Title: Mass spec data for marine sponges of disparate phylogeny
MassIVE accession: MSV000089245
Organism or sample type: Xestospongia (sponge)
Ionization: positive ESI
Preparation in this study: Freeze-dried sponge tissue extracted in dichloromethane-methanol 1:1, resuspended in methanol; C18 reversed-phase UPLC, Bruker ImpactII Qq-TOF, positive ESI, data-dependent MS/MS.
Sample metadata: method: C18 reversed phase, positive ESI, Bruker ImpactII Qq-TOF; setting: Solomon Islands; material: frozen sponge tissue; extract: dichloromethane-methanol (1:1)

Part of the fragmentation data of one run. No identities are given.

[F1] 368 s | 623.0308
623.0324 : 100; 558.0164 : 28; 540.0061 : 69; 477.9899 : 35; 475.9941 : 24; 474.4137 : 31; 473.4106 : 25; 455.9879 : 23; 415.9734 : 13; 413.9774 : 16; 393.9707 : 25; 351.9598 : 9; 331.9539 : 14; 289.9434 : 9

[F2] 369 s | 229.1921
224.2009 : 6; 223.1928 : 100; 222.1856 : 4; 210.1852 : 14; 209.1954 : 35; 208.2058 : 14; 206.1903 : 5; 196.1697 : 7; 195.1797 : 9; 194.1904 : 9; 110.0963 : 4; 96.0809 : 18; 84.0806 : 4; 81.0699 : 4

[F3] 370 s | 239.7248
239.7254 : 7; 238.2124 : 33; 237.2084 : 100; 231.1903 : 23; 230.2187 : 14; 229.1930 : 4; 222.1850 : 22; 208.1876 : 12; 195.1939 : 5; 194.1899 : 32; 166.1581 : 3; 110.0964 : 4; 96.0809 : 11; 95.0855 : 4

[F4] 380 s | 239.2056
239.2059 : 100; 237.2084 : 93; 230.2007 : 36; 222.2217 : 7; 222.1854 : 4; 216.2035 : 16; 210.1852 : 8; 202.1874 : 4; 196.1696 : 5; 194.1903 : 11; 110.0962 : 4; 96.0808 : 14; 84.0806 : 4; 70.0652 : 3

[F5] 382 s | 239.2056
239.2059 : 92; 237.2081 : 100; 231.1926 : 3; 230.2003 : 31; 222.2215 : 5; 222.1848 : 3; 216.2030 : 11; 210.1848 : 5; 202.1878 : 3; 196.1696 : 3; 194.1902 : 7; 110.0961 : 3; 96.0806 : 9; 95.0856 : 3

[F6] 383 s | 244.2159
244.2163 : 50; 238.2130 : 4; 237.2084 : 100; 224.2008 : 10; 223.2110 : 42; 222.2215 : 10; 220.2056 : 8; 209.1958 : 10; 208.2056 : 15; 196.1695 : 9; 110.0963 : 4; 96.0807 : 16; 95.0858 : 4; 81.0700 : 4

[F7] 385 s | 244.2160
244.2161 : 68; 238.2136 : 6; 237.2085 : 100; 224.2010 : 11; 223.2112 : 41; 222.2212 : 12; 220.2061 : 7; 209.1955 : 11; 208.2056 : 13; 196.1694 : 8; 110.0963 : 5; 96.0807 : 16; 95.0851 : 4; 81.0699 : 4

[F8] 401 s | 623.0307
623.0330 : 100; 558.0168 : 25; 541.0084 : 10; 540.0067 : 70; 477.9900 : 33; 475.9938 : 24; 455.9878 : 19; 415.9732 : 13; 413.9777 : 16; 393.9708 : 26; 379.3128 : 9; 351.9604 : 10; 331.9547 : 14; 289.9438 : 8

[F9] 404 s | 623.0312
623.0325 : 100; 558.0173 : 29; 540.0065 : 72; 477.9893 : 32; 475.9929 : 25; 455.9875 : 25; 415.9738 : 14; 413.9774 : 17; 393.9712 : 26; 379.3103 : 9; 351.9602 : 13; 331.9523 : 17; 289.9429 : 10; 269.9361 : 8

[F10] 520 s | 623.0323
623.0324 : 100; 558.0186 : 28; 541.0088 : 10; 540.0056 : 75; 477.9901 : 35; 475.9942 : 27; 455.9881 : 23; 415.9725 : 15; 413.9762 : 23; 393.9718 : 29; 331.9533 : 17; 289.9434 : 10; 230.1910 : 15

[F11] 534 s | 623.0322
623.0327 : 100; 558.0171 : 27; 541.0085 : 10; 540.0061 : 75; 477.9888 : 37; 475.9938 : 23; 455.9873 : 23; 415.9720 : 15; 413.9752 : 18; 393.9707 : 26; 351.9611 : 11; 331.9538 : 16; 289.9441 : 14; 230.1895 : 12

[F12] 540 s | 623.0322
623.0328 : 100; 558.0156 : 28; 541.0085 : 12; 540.0059 : 76; 477.9894 : 33; 475.9941 : 28; 455.9889 : 17; 415.9729 : 15; 413.9772 : 16; 393.9714 : 28; 351.9608 : 14; 331.9540 : 14; 289.9427 : 12; 230.1897 : 9

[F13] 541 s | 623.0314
623.0323 : 100; 558.0173 : 30; 540.0068 : 98; 477.9893 : 42; 475.9942 : 28; 455.9864 : 30; 415.9733 : 18; 413.9774 : 20; 393.9709 : 28; 351.9597 : 16; 331.9538 : 12; 289.9433 : 14

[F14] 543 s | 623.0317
623.0333 : 100; 558.0186 : 30; 541.0083 : 11; 540.0070 : 82; 477.9902 : 38; 475.9950 : 36; 455.9877 : 31; 415.9738 : 19; 413.9772 : 24; 393.9707 : 32; 351.9604 : 15; 331.9547 : 20; 269.9361 : 11; 125.9919 : 9

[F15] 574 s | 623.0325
623.0322 : 100; 558.0175 : 31; 540.0066 : 74; 477.9908 : 35; 475.9931 : 24; 455.9867 : 21; 415.9733 : 14; 413.9763 : 17; 393.9706 : 27; 351.9613 : 14; 331.9538 : 17; 289.9438 : 10

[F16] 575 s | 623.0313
623.0317 : 100; 558.0168 : 30; 541.0116 : 9; 540.0062 : 73; 477.9901 : 30; 475.9938 : 25; 457.9824 : 9; 455.9856 : 23; 415.9722 : 13; 413.9768 : 21; 393.9708 : 30; 351.9597 : 9; 331.9535 : 18; 291.9388 : 9

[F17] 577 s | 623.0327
623.0327 : 100; 558.0167 : 28; 541.0088 : 9; 540.0070 : 73; 477.9894 : 32; 475.9943 : 25; 455.9899 : 21; 415.9715 : 14; 413.9767 : 19; 393.9715 : 28; 351.9605 : 11; 331.9545 : 15; 290.9272 : 8; 289.9434 : 13

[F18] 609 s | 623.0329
623.0319 : 100; 558.0172 : 25; 541.0104 : 10; 540.0060 : 76; 477.9889 : 34; 475.9939 : 23; 455.9886 : 25; 415.9728 : 14; 413.9780 : 18; 393.9713 : 31; 351.9601 : 12; 331.9547 : 15; 291.9390 : 8; 289.9433 : 13

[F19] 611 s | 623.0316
623.0322 : 100; 558.0176 : 24; 541.0104 : 9; 540.0071 : 83; 477.9902 : 38; 475.9940 : 29; 455.9886 : 25; 415.9729 : 15; 413.9765 : 16; 393.9708 : 31; 351.9599 : 14; 331.9534 : 16; 289.9432 : 12; 125.9917 : 11

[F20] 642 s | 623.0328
623.0328 : 100; 558.0197 : 36; 541.0103 : 13; 540.0070 : 83; 477.9904 : 42; 475.9948 : 29; 455.9869 : 24; 415.9738 : 13; 413.9772 : 25; 393.9714 : 36; 351.9621 : 12; 331.9547 : 22; 289.9441 : 11

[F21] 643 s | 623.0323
623.0336 : 100; 558.0172 : 28; 541.0106 : 11; 540.0067 : 77; 477.9904 : 41; 475.9939 : 24; 455.9881 : 29; 415.9732 : 14; 413.9777 : 22; 393.9704 : 33; 351.9606 : 9; 331.9543 : 21; 289.9439 : 12; 269.9365 : 12

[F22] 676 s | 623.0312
623.0319 : 100; 558.0170 : 42; 540.0072 : 92; 477.9888 : 42; 475.9938 : 32; 457.9812 : 13; 455.9894 : 27; 415.9724 : 18; 413.9762 : 31; 393.9703 : 35; 353.9548 : 14; 351.9595 : 20; 331.9529 : 19; 125.9907 : 13

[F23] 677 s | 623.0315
623.0325 : 100; 558.0162 : 26; 541.0127 : 11; 540.0068 : 75; 477.9906 : 36; 475.9938 : 33; 457.9823 : 11; 455.9883 : 24; 415.9738 : 17; 413.9768 : 22; 393.9708 : 33; 351.9598 : 12; 331.9549 : 17; 289.9429 : 12

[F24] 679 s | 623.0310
623.0327 : 100; 558.0178 : 28; 541.0114 : 9; 540.0057 : 82; 477.9904 : 38; 475.9940 : 24; 455.9874 : 30; 415.9728 : 18; 413.9770 : 14; 393.9702 : 30; 351.9602 : 10; 331.9542 : 22; 289.9432 : 13; 269.9368 : 9

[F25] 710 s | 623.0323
623.0322 : 100; 558.0186 : 29; 540.0059 : 93; 477.9894 : 43; 475.9937 : 29; 455.9883 : 23; 415.9721 : 22; 413.9758 : 19; 393.9709 : 39; 351.9591 : 12; 331.9539 : 17; 289.9421 : 14

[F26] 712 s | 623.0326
623.0317 : 100; 558.0176 : 33; 540.0060 : 76; 477.9876 : 36; 475.9936 : 25; 455.9878 : 22; 415.9722 : 16; 413.9761 : 21; 393.9701 : 29; 351.9585 : 16; 331.9525 : 18; 289.9438 : 12

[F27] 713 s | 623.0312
623.0333 : 100; 558.0171 : 41; 541.0092 : 13; 540.0065 : 87; 477.9888 : 43; 475.9942 : 38; 455.9870 : 25; 415.9758 : 16; 413.9774 : 28; 393.9710 : 30; 351.9601 : 14; 331.9541 : 21; 289.9438 : 12; 230.1907 : 12

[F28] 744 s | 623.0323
623.0329 : 100; 558.0187 : 30; 540.0055 : 86; 477.9897 : 32; 475.9938 : 23; 455.9873 : 28; 413.9772 : 28; 393.9717 : 36

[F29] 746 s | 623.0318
623.0320 : 100; 558.0172 : 36; 540.0066 : 78; 477.9908 : 34; 475.9937 : 26; 455.9867 : 24; 415.9732 : 19; 413.9770 : 23; 393.9713 : 32; 351.9598 : 13; 331.9529 : 23

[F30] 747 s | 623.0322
623.0325 : 100; 558.0168 : 40; 540.0074 : 87; 477.9895 : 48; 475.9940 : 33; 455.9872 : 28; 415.9737 : 16; 413.9771 : 25; 393.9712 : 44; 331.9535 : 22
